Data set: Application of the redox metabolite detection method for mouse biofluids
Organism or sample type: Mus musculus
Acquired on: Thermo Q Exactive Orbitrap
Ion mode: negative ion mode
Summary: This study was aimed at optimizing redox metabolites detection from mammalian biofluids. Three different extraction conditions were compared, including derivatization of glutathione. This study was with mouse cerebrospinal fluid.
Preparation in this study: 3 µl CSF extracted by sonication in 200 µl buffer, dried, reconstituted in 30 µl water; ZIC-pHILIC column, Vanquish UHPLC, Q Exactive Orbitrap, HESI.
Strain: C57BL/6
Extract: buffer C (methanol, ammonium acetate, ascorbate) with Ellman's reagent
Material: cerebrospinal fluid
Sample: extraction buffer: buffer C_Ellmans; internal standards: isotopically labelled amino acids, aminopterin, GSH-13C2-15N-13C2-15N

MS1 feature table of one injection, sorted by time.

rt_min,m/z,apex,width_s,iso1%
3.53,306.969,1.9e5,8,-
3.53,661.139,1.6e5,6,-
3.53,234.976,1.3e5,3,-
3.55,396.004,6.0e5,5,-
3.55,395.042,5.9e5,3,-
3.55,307.024,1.5e5,7,-
3.55,82.998,1.6e6,16,-
3.55,229.960,1.2e6,12,-
3.55,127.975,7.1e5,16,-
3.55,140.975,4.4e5,7,-
3.55,618.972,3.0e5,4,-
3.55,144.963,2.9e5,7,-
3.55,126.993,2.6e5,6,-
3.55,164.022,2.5e5,15,-
3.55,260.021,2.0e5,9,-
3.55,413.966,1.8e5,23,-
3.55,531.956,1.6e5,10,-
3.58,156.970,1.0e6,13,-
3.58,126.001,5.1e5,13,-
3.58,153.990,3.2e5,9,-
3.58,394.875,2.8e5,4,-
3.60,155.967,7.2e5,20,-
3.60,302.975,6.3e5,17,-
3.60,113.963,5.7e5,19,-
3.60,155.980,5.6e5,25,-
3.60,290.965,5.1e5,15,-
3.60,350.973,4.1e5,7,-
3.60,231.960,3.3e5,4,-
3.63,230.952,2.0e6,23,-
3.63,123.997,1.9e6,13,-
3.63,168.988,1.8e6,15,-
3.63,395.016,1.0e6,4,-
3.63,175.013,9.8e5,7,-
3.63,108.997,8.4e5,18,-
3.63,394.887,8.3e5,4,-
3.63,824.932,7.4e5,15,-
3.63,258.971,5.2e5,4,-
3.63,256.242,4.7e5,4,-
3.63,395.941,3.6e5,3,-
3.63,279.239,3.4e5,7,-
3.63,120.012,3.2e5,41,-
3.65,199.987,1.7e6,6,-
3.65,111.997,1.6e6,12,-
3.65,171.018,1.6e6,6,-
3.65,151.997,4.1e5,6,-
3.68,170.005,2.2e6,4,-
3.68,110.990,2.1e6,6,-
3.68,139.001,2.0e6,4,-
3.68,153.006,1.8e6,4,-
3.68,812.943,1.6e6,15,-
3.68,228.013,1.4e6,6,-
3.68,138.971,1.2e6,31,-
3.68,260.977,9.2e5,4,-
3.68,276.983,6.0e5,4,-
3.68,291.957,3.6e5,23,-
3.70,230.009,2.0e6,6,-
3.70,138.981,2.0e6,6,-
3.70,307.019,1.4e6,3,-
3.70,426.901,5.9e5,7,-
3.70,259.025,4.3e5,6,-
3.72,426.991,7.4e5,7,-
3.72,187.965,6.8e5,22,-
3.72,78.907,4.7e5,10,-
3.75,262.995,9.0e5,7,-
3.75,206.995,8.9e5,7,-
3.75,140.054,5.1e5,7,-
3.77,309.993,1.3e6,10,-
3.80,303.996,2.6e6,2,-
3.80,306.970,2.1e6,4,-
3.80,307.034,1.9e6,4,-
3.80,261.997,1.6e6,3,-
3.82,245.985,2.7e6,4,-
3.82,154.961,2.1e6,6,-
3.82,307.018,1.8e6,4,-
3.82,352.988,1.7e6,5,-
3.82,396.016,1.5e6,7,-
3.82,255.238,1.1e6,12,-
3.84,382.955,9.8e5,4,-
3.85,123.989,2.4e6,22,-
3.85,292.971,2.4e6,9,-
3.87,233.989,1.9e6,4,-
3.89,106.998,2.6e6,15,-
3.89,105.024,1.3e6,6,-
3.89,78.907,9.7e5,6,-
3.89,259.954,9.3e5,10,-
3.89,234.990,7.8e5,6,-
3.92,226.014,2.1e6,7,-
3.92,229.001,1.6e6,7,-
3.92,262.984,1.1e6,10,-
3.94,227.004,2.7e6,4,-
3.94,228.012,2.6e6,10,-
3.94,242.981,2.3e6,4,-
3.94,308.979,2.1e6,6,-
3.94,197.485,1.7e6,6,-
3.94,202.018,1.2e6,6,-
3.94,286.978,1.1e6,10,-
3.94,416.957,7.9e5,6,-
3.94,382.957,7.4e5,6,-
3.96,261.500,2.0e6,9,-
3.97,202.991,2.4e6,18,-
3.97,321.993,1.6e6,16,-
3.97,189.996,1.1e6,16,-
3.99,309.992,2.5e6,11,-
3.99,301.018,2.5e6,6,-
3.99,229.021,1.7e6,10,-
3.99,281.256,1.5e6,3,-
3.99,353.983,1.5e6,4,-
3.99,235.982,1.3e6,7,-
3.99,234.991,9.6e5,3,-
4.02,231.001,1.3e6,6,-
4.02,87.997,1.2e6,9,-
4.04,305.984,9.7e5,13,-
4.04,262.989,1.9e6,19,-
4.07,261.998,2.6e6,5,-
4.07,398.968,2.5e6,9,-
4.07,189.983,1.8e6,22,-
4.07,260.012,1.0e6,4,-
4.07,275.969,9.1e5,12,-
4.09,260.974,1.4e6,8,-
4.09,108.006,1.1e6,7,-
4.11,261.487,1.0e6,7,-
4.11,353.982,1.7e6,22,-
4.14,233.991,2.2e6,8,-
4.14,241.981,1.8e6,7,-
4.14,286.980,1.6e6,6,-
4.16,273.971,2.6e6,4,-
4.16,206.996,2.4e6,7,-
4.16,212.989,2.4e6,25,-
4.16,306.963,2.3e6,4,-
4.16,87.997,1.7e6,20,-
4.16,235.983,1.3e6,9,-
4.19,258.972,2.2e6,7,-
4.19,141.988,2.1e6,22,-
4.19,255.240,1.5e6,4,-
4.21,82.998,2.4e6,34,-
4.21,189.995,2.0e6,13,-
4.23,394.923,2.0e6,4,-
4.24,258.069,8.2e5,4,-
4.28,262.993,2.6e6,31,-
4.28,159.987,2.5e6,6,-
4.28,306.972,2.0e6,4,-
4.28,394.764,1.2e6,3,-
4.31,87.998,1.8e6,20,-
4.31,255.237,1.5e6,4,-
4.33,261.504,2.4e6,12,-
4.33,398.974,2.7e6,9,-
4.33,306.965,2.5e6,7,-
4.33,286.976,1.6e6,7,-
4.35,394.908,1.7e6,6,-
4.36,426.944,2.5e6,6,-
4.36,207.986,2.2e6,10,-
4.36,395.049,1.9e6,4,-
4.36,105.024,1.7e6,7,-
4.36,91.773,1.4e6,7,-
4.38,321.991,2.0e6,13,-
4.38,394.900,1.9e6,3,-
4.38,306.976,2.5e6,4,-
4.38,229.020,2.3e6,6,-
4.40,261.494,2.6e6,7,-
4.41,188.988,2.3e6,36,-
4.41,173.029,2.0e6,6,-
4.41,78.907,1.4e6,34,-
4.45,256.982,2.7e6,7,-
4.45,321.995,2.6e6,5,-
4.45,309.995,2.4e6,9,-
4.45,229.004,2.3e6,6,-
4.45,301.021,2.1e6,6,-
4.45,154.999,2.1e6,20,-
4.47,381.991,1.7e6,11,-
4.48,98.745,2.5e6,50,-
4.48,273.972,2.2e6,6,-
4.50,260.036,1.5e6,4,-
4.50,304.008,1.1e6,4,-
4.50,275.965,9.4e5,6,-
4.50,351.016,1.7e6,3,-
4.50,276.009,1.4e6,6,-
4.53,275.974,1.9e6,4,-
4.55,382.977,2.5e6,9,-
4.55,291.984,1.3e6,7,-
4.55,416.961,1.1e6,6,-
4.55,594.997,6.0e5,2,-
4.58,184.966,1.9e6,15,-
4.58,276.987,1.4e6,6,-
4.58,183.976,8.9e5,7,-
4.58,229.963,8.9e5,6,-
4.58,395.190,3.1e5,6,-
4.60,129.023,1.8e6,7,-
4.60,255.241,1.8e6,6,-
4.60,350.021,1.7e6,7,-
4.60,172.027,1.7e6,7,-
4.60,229.023,7.9e5,7,-
4.60,218.109,7.9e5,9,-
4.60,205.979,5.6e5,10,-
4.60,214.992,5.2e5,7,-
4.60,306.028,4.9e5,6,-
4.60,220.184,4.1e5,14,-
4.60,159.988,3.9e5,7,-
4.60,396.046,2.5e5,7,-
4.62,382.972,1.2e6,6,-
4.62,261.502,3.7e5,9,-
